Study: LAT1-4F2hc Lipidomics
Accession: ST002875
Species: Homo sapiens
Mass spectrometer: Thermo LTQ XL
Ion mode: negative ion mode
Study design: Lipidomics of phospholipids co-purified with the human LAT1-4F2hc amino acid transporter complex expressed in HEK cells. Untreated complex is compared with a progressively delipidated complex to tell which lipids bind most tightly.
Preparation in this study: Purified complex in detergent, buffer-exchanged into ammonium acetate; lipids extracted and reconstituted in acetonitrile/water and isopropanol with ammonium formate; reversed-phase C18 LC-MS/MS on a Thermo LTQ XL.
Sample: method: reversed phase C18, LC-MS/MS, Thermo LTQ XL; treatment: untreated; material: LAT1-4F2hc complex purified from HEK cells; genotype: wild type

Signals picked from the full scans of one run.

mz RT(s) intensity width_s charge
831.496 1124 2.0e4 33 -
952.409 1132 4.7e4 32 -
1020.394 1132 3.4e4 32 -
886.417 1132 3.2e4 32 -
1705.006 1132 1.3e4 33 -
962.436 1140 4.9e4 32 -
1048.484 1140 2.9e4 47 -
1617.967 1140 2.8e4 47 -
1739.052 1140 1.7e4 56 -
1931.090 1140 1.3e4 50 -
820.562 1140 1.2e4 67 -
778.507 1148 5.0e4 40 -
1552.079 1148 4.4e4 24 -
1628.096 1148 3.6e4 31 -
764.541 1148 3.0e4 55 -
485.336 1164 2.5e4 32 -
670.475 1164 2.1e4 31 -
1570.038 1164 1.5e4 48 -
1618.971 1171 2.4e4 56 1
910.452 1188 5.0e4 43 -
912.450 1188 4.1e4 35 -
744.520 1194 4.2e4 35 -
696.490 1194 2.1e4 37 -
1638.078 1201 5.0e4 27 1
1507.080 1201 3.7e4 34 -
1641.082 1201 3.5e4 27 1
1664.092 1201 2.7e4 28 -
829.467 1201 1.8e4 83 -
741.482 1207 4.1e4 21 -
1716.100 1207 3.2e4 27 1
1476.082 1214 4.2e4 50 -
880.506 1214 4.1e4 48 -
1561.059 1214 3.3e4 29 -
832.432 1222 4.8e4 30 -
1466.037 1222 3.7e4 66 -
1570.082 1222 1.9e4 38 -
1606.075 1229 5.1e4 30 -
808.501 1229 4.4e4 51 1
946.493 1236 4.3e4 56 1
936.463 1236 4.0e4 37 -
1653.071 1236 3.7e4 30 1
844.475 1236 1.9e4 30 -
1646.036 1244 3.7e4 66 -
826.504 1244 3.7e4 51 1
906.538 1252 3.8e4 51 -
749.526 1259 4.7e4 35 -
1572.095 1259 4.0e4 44 1
1444.060 1259 3.4e4 51 -
1467.043 1259 3.1e4 51 -
884.423 1259 2.2e4 28 -
1645.025 1266 5.0e4 51 -
847.561 1266 4.8e4 28 -
1476.062 1266 4.5e4 21 -
894.450 1266 3.7e4 43 -
844.449 1266 3.2e4 35 -
770.526 1273 4.7e4 38 -
989.499 1273 3.6e4 35 -
979.470 1273 3.4e4 27 -
999.529 1273 3.3e4 27 -
1639.093 1273 2.8e4 35 1
920.466 1273 2.1e4 44 -
1659.109 1280 3.0e4 47 -
627.471 1280 2.5e4 31 -
878.504 1286 4.7e4 31 -
918.419 1286 4.6e4 31 -
928.443 1286 3.2e4 82 -
1498.108 1286 2.8e4 31 1
637.499 1286 2.7e4 32 -
939.484 1286 2.4e4 51 -
926.434 1295 4.9e4 32 -
1005.487 1295 4.2e4 24 -
802.550 1295 3.7e4 33 -
1025.544 1295 3.4e4 31 -
1261.803 1295 3.4e4 32 -
1015.516 1295 3.4e4 39 -
894.491 1303 4.3e4 40 -
872.509 1303 3.9e4 33 -
1563.063 1303 1.9e4 106 -
1022.337 1312 3.3e4 34 -
1545.189 1312 3.3e4 33 -
711.793 1312 2.1e4 34 -
774.532 1312 1.4e4 43 -
875.593 1320 4.9e4 34 -
1020.340 1320 4.7e4 34 -
1564.069 1320 4.5e4 25 -
980.442 1320 4.0e4 34 -
970.414 1320 4.0e4 34 -
972.409 1320 3.0e4 34 -
821.622 1320 2.7e4 51 -
1078.297 1320 2.3e4 52 -
632.533 1320 1.8e4 96 -
473.278 1320 1.4e4 78 -
949.546 1329 5.0e4 43 -
872.481 1329 4.4e4 34 1
930.440 1329 3.6e4 66 -
890.542 1329 3.4e4 43 -
959.571 1329 2.9e4 51 -
832.533 1338 3.8e4 26 -
531.365 1338 1.1e4 192 -
922.524 1355 4.2e4 35 1
